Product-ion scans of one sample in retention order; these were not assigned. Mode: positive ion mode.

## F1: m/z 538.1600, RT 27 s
big peaks (25-100%)	505.1221, 519.3262, 520.3434, 521.1960, 526.4505
mid-size peaks (5-25%)	281.0465, 282.0384, 283.0267, 476.2691, 477.2487, 478.2465, 493.2752, 494.2336, 502.3470, 503.3047, 504.2338, 510.3925, 515.4386, 516.9567, 527.1932, 528.5105, 529.4863
small peaks (0-5%)	349.1667, 409.2658, 416.3453, 422.1283, 423.2421, 484.3429, 491.3334, 492.3567, 495.2826, 501.3102, 509.4042, 522.0891, 532.0345

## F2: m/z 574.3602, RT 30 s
big peaks (25-100%)	539.3317, 556.3156, 557.3116
mid-size peaks (5-25%)	227.0838, 367.2277, 369.2433, 381.2772, 385.2087, 399.1988, 514.2727, 516.2850, 521.2928, 530.2809, 538.2196, 546.3279, 565.1326, 565.8215
small peaks (0-5%)	386.2044, 389.2461, 401.4312, 411.3788, 414.2593, 423.4172, 430.6745, 470.4901, 492.0847, 502.0719, 503.2761, 512.3347, 528.2050, 532.2491, 544.1770, 547.4163, 552.2982, 552.9385, 562.7094

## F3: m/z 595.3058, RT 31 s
big peaks (25-100%)	577.3444, 578.2282, 595.3099
mid-size peaks (5-25%)	407.1890, 423.2716, 449.3126, 502.0493, 533.1865, 535.3643, 537.3478, 551.2420, 559.3757, 560.3200, 576.2159, 586.1066, 586.9078
small peaks (0-5%)	421.1769, 437.1879, 479.3003, 498.9099, 503.2259, 505.2541, 521.2109, 541.3718, 542.2153, 543.4489, 552.3921, 558.7321, 567.2842, 572.3461, 573.5418, 579.1371, 583.7604, 584.6977

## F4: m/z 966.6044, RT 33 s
big peaks (25-100%)	922.7482, 936.7609, 948.4317, 949.5704, 953.7457
mid-size peaks (5-25%)	608.4945, 621.4506, 729.2511, 780.4090, 800.8243, 824.9171, 847.9832, 861.1828, 904.5693, 905.7285, 906.5488, 912.7513, 914.0088, 916.6567, 923.9244, 929.5580, 930.6777, 931.3594, 932.4213, 935.3358, 939.4261, 940.5308, 943.0761, 946.8197, 950.3400, 951.8478, 954.6857, 955.7311, 957.0505, 958.7867
small peaks (0-5%)	839.2773

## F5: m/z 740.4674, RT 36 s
big peaks (25-100%)	722.2878, 723.3667
mid-size peaks (5-25%)	309.2935, 599.4849, 680.4913, 687.5076, 696.4042, 705.3717, 713.6006, 719.8684, 728.7394, 731.4075
small peaks (0-5%)	379.7425, 617.6328, 627.2512, 642.6064, 648.1008, 681.5675, 697.3898, 704.3040, 710.0568

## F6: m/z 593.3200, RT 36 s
big peaks (25-100%)	593.3276
mid-size peaks (5-25%)	133.0858, 405.2236, 421.2194
small peaks (0-5%)	114.8698, 159.9030, 169.0471, 195.1001, 227.1242, 230.2691, 254.8532, 263.7878, 490.2708, 539.2136, 555.8282, 558.0872, 575.3203

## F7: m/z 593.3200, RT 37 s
big peaks (25-100%)	575.3951, 576.2797, 577.1660, 584.5826
mid-size peaks (5-25%)	421.2198, 437.2834, 447.3993, 455.7539, 463.3053, 495.3997, 516.7489, 533.3523, 548.4578, 549.3462, 557.4340, 558.3503, 565.3002, 571.1457, 581.4867, 583.7875
small peaks (0-5%)	405.3986, 407.1765, 423.4608, 428.5268, 475.0115, 479.3242, 481.1848, 493.4258, 510.5322, 531.3739, 536.9514, 550.4005, 573.2384, 574.3209, 577.9811, 578.9421

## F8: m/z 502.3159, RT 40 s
big peaks (25-100%)	361.2682, 415.1997, 484.3127, 485.3343
mid-size peaks (5-25%)	458.3404, 459.3909, 466.1746, 467.2934, 479.9664, 483.2887, 493.0762, 493.9957
small peaks (0-5%)	291.3250, 383.9155, 430.4710, 441.2117, 442.2405, 444.4402, 449.4441, 453.4182, 474.4331, 481.1212, 487.9687, 491.1287, 495.8300

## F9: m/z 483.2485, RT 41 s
big peaks (25-100%)	415.1930, 465.2494, 466.3550
mid-size peaks (5-25%)	213.1809, 227.0502, 423.2861, 437.2397, 439.1734, 447.0704, 474.0589, 474.8648
small peaks (0-5%)	171.0540, 199.1641, 385.3027, 422.3271, 440.1763, 441.2035, 448.0588, 472.0508

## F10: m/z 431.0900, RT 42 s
big peaks (25-100%)	98.9841, 413.0758
mid-size peaks (5-25%)	149.0446, 208.9527, 311.2941, 361.0251, 395.0658
small peaks (0-5%)	210.9500, 343.0158

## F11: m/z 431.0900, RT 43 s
big peaks (25-100%)	318.8804, 320.8531, 342.9975, 413.1075
mid-size peaks (5-25%)	208.8945, 311.2602, 341.0349, 341.9965, 412.3699, 414.1721
small peaks (0-5%)	210.8965, 385.2600, 395.2238

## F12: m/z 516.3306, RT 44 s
big peaks (25-100%)	481.1975, 498.3193, 499.2671
mid-size peaks (5-25%)	355.2998, 373.2447, 375.9259, 397.2321, 401.3030, 403.3271, 409.3239, 415.2646, 416.4954, 417.2816, 426.2041, 428.2746, 429.2763, 454.3620, 456.2225, 457.5593, 460.3653, 463.1898, 463.9248, 467.5507, 470.4827, 471.5031, 472.3314, 473.2256, 480.2791, 488.1968, 494.0370, 495.2676, 497.3508, 500.1771, 506.0024, 507.0759, 507.9944

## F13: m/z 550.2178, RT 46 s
big peaks (25-100%)	184.0726, 221.0843, 225.0425, 239.0950, 281.0515, 299.0587
mid-size peaks (5-25%)	99.0053, 149.0444, 167.0542, 202.0672, 226.8899, 229.7363, 258.1440, 284.7792, 295.1033, 322.3568, 369.1186, 381.7998, 397.0991, 402.6515, 407.8420, 438.0647, 444.8382, 546.7664

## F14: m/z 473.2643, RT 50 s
big peaks (25-100%)	413.0375, 455.2740, 456.2229
mid-size peaks (5-25%)	207.1487, 323.3695, 416.3682, 417.2599, 429.3378, 431.1161, 437.2831, 438.2900, 445.8230, 464.3669
small peaks (0-5%)	259.1560, 301.2871, 329.3122, 372.2153, 377.1901, 391.4246, 399.3431, 400.1439, 406.9279, 409.2297, 411.3235, 427.3150, 443.3186, 446.8601, 451.1238, 457.1967

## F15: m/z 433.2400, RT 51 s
big peaks (25-100%)	98.9841
mid-size peaks (5-25%)	208.9527, 210.9498, 415.0817

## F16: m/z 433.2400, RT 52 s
big peaks (25-100%)	320.8532, 322.8731, 415.1001
mid-size peaks (5-25%)	209.0004, 210.8294, 318.8663, 321.8683, 343.0027, 345.0920, 416.1223, 424.3173
small peaks (0-5%)	323.8637, 344.0839, 373.1306, 397.2497

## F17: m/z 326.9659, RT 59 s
big peaks (25-100%)	98.9842, 326.9611
mid-size peaks (5-25%)	174.9919, 233.0359
small peaks (0-5%)	95.0853, 109.1008, 133.0855, 153.0698, 239.8129, 241.8118, 251.0481, 268.9775, 285.0103, 308.0623, 311.9386

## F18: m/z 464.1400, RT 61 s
big peaks (25-100%)	241.8138, 404.9398, 446.0021
mid-size peaks (5-25%)	98.1179, 132.0125, 219.9291, 256.8855, 312.0851, 388.7612, 388.9528

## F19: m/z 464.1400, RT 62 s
big peaks (25-100%)	446.2547, 447.1334
mid-size peaks (5-25%)	339.3127, 404.2711, 407.8723, 419.2021, 420.1954, 429.2597, 433.2561, 436.1990, 455.0091, 455.9099
small peaks (0-5%)	405.3092, 428.2852, 431.0338

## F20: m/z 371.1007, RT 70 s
big peaks (25-100%)	285.0090, 355.0693
mid-size peaks (5-25%)	91.0573, 149.0445, 268.9779, 299.0611
small peaks (0-5%)	266.9980, 281.0498

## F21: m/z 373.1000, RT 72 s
big peaks (25-100%)	287.0063, 357.0670
mid-size peaks (5-25%)	91.0575, 270.9767, 285.0091, 286.0090
small peaks (0-5%)	93.0540, 111.0439, 149.0450, 151.0415, 301.0566, 341.0320

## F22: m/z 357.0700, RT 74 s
big peaks (25-100%)	285.0095, 286.0096, 287.0065, 357.0672
mid-size peaks (5-25%)	91.0574, 268.9959, 270.9753
small peaks (0-5%)	93.0541, 108.0443, 341.0370

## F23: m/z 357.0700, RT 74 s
big peaks (25-100%)	267.0160, 267.9868, 268.9669
mid-size peaks (5-25%)	271.0881, 285.0457, 286.0636, 286.9937, 339.1971, 340.1028, 341.0290
small peaks (0-5%)	269.9882, 338.1701

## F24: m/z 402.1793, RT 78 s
big peaks (25-100%)	283.2627, 344.9762
mid-size peaks (5-25%)	109.9893, 164.9164, 193.0755, 215.1044, 266.9369, 276.1101, 325.0374, 383.9684, 384.0633, 386.9280

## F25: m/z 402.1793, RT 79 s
big peaks (25-100%)	283.2353, 384.1871, 385.1248
mid-size peaks (5-25%)	325.1043, 358.1696, 367.2145, 378.2196, 386.8838, 393.3737
small peaks (0-5%)	284.2668, 307.2033, 327.0622, 330.3969, 342.1643, 366.2040, 385.8298, 392.4249

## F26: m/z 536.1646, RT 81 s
big peaks (25-100%)	149.0446, 281.0506, 299.0611, 415.0357
mid-size peaks (5-25%)	167.0552, 221.0839, 223.0631, 341.0166, 344.9760, 359.0278, 520.9168
small peaks (0-5%)	225.0428, 239.0941

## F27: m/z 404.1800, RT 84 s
big peaks (25-100%)	344.9745, 346.9527, 386.0351, 387.9288
mid-size peaks (5-25%)	118.1563, 120.8498, 242.1089, 284.2668

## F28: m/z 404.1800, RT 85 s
big peaks (25-100%)	386.0675, 387.1242
mid-size peaks (5-25%)	284.2329, 326.8835, 344.1995, 351.2288, 358.9520, 362.8856, 368.1676, 369.1774, 376.2980, 387.9131, 388.9746, 395.2696
small peaks (0-5%)	267.1270, 294.1382, 329.2315, 332.1298, 361.9482, 372.7281, 376.9638, 382.8312

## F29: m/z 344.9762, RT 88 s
big peaks (25-100%)	327.1351
mid-size peaks (5-25%)	326.1578, 328.1693, 328.9482
small peaks (0-5%)	309.3331, 313.2518, 315.0768

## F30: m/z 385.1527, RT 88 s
big peaks (25-100%)	90.1204, 95.0850, 97.8926, 186.0865, 228.0523, 263.0435, 264.0473, 284.7799, 287.1237, 307.2256, 344.9760, 367.2283

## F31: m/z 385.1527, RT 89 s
big peaks (25-100%)	295.0900, 367.2480, 369.2009
mid-size peaks (5-25%)	128.9251, 132.8818, 241.1781, 247.2448, 273.0447, 282.3415, 303.0820, 324.2324, 325.1244, 328.2044, 329.1699, 339.2794, 341.1327, 344.1025, 349.4042, 357.2706, 366.3284, 368.2600
small peaks (0-5%)	199.1415, 215.0922, 221.1471, 231.1335, 255.1342, 263.0720, 271.0338, 279.2727, 287.1456, 288.2078, 289.2079, 299.2121, 323.1291, 327.0592, 362.7729

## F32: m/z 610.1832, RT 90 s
big peaks (25-100%)	149.0446, 221.0842, 285.0094, 299.0614, 355.0697
mid-size peaks (5-25%)	91.0574, 167.0554, 239.0946, 268.9781, 281.0508, 344.9766, 400.9838, 418.9934
small peaks (0-5%)	225.0420, 266.9981, 415.0395

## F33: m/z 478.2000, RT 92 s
big peaks (25-100%)	460.1274, 461.1577
mid-size peaks (5-25%)	369.2224, 370.2124, 371.0711, 445.1529, 461.9393, 469.4821
small peaks (0-5%)	297.0996, 434.1834

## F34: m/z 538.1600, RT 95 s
big peaks (25-100%)	505.1313, 521.1524
mid-size peaks (5-25%)	281.0236, 282.1014, 283.0089, 519.5305, 520.2628

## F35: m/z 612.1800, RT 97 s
big peaks (25-100%)	221.0845, 285.0087, 287.0066, 355.0700, 356.0688, 357.0669
mid-size peaks (5-25%)	149.0438, 167.0549, 222.0853, 223.0809, 239.0952, 281.0510, 283.0459, 286.0091, 299.0611, 301.0571, 344.9724, 402.9807, 417.0337, 420.9928, 595.9387
small peaks (0-5%)	93.9651, 127.0710, 132.9343, 143.8947, 169.0573, 219.9978, 395.1046

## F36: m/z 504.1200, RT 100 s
big peaks (25-100%)	282.0972, 415.0246, 416.1720, 469.1789, 485.3792, 486.3028, 487.1494, 495.7192
mid-size peaks (5-25%)	107.9823, 222.2240, 281.0854, 363.2667, 373.2711, 411.0387, 417.1917, 430.0464, 431.3356, 437.1028, 441.2068, 445.2272, 446.2680, 448.1162, 458.3514, 459.2592, 460.1519, 461.2446, 467.8904, 476.3408, 482.1910, 487.9436, 490.9154, 492.7544, 493.4537, 498.1290
small peaks (0-5%)	377.3693, 447.4642

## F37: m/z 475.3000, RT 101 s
big peaks (25-100%)	416.1832, 419.2169
mid-size peaks (5-25%)	363.1400, 415.1932, 457.2260, 458.1797, 466.5318

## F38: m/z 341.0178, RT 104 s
big peaks (25-100%)	323.1075
mid-size peaks (5-25%)	280.1462, 281.2646, 285.2877, 295.2828, 305.2971, 322.2004, 324.1217, 324.9601, 325.9524, 331.2951
small peaks (0-5%)	171.1578, 271.2228, 296.1689, 297.1301

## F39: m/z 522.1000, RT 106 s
big peaks (25-100%)	504.2975, 505.1207
mid-size peaks (5-25%)	184.0549, 459.3698, 461.4910, 462.4155, 477.5738, 478.2907, 487.2458, 503.3787, 506.1155, 513.3185
small peaks (0-5%)	201.1524, 433.2325, 479.1454, 486.2881, 489.9086, 491.0873, 492.0640, 502.2443

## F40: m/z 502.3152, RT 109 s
big peaks (25-100%)	361.2371, 415.1797, 484.2945, 485.3290
mid-size peaks (5-25%)	281.0182, 458.4118, 459.1814, 467.1631, 486.3130
small peaks (0-5%)	397.2549, 416.1287, 496.2088

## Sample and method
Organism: Homo sapiens
MS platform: LTQ Orbitrap Velos
Preparation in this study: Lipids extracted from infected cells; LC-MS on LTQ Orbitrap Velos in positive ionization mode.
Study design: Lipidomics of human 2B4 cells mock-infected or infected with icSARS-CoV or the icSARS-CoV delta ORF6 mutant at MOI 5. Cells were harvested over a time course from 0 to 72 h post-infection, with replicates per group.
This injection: dose: MOI 5; strain: 2B4; treatment: icSARS-CoV infection; material: cells; time: 48 h post-infection; method: lipidomics, positive ionization, LTQ Orbitrap Velos
Project: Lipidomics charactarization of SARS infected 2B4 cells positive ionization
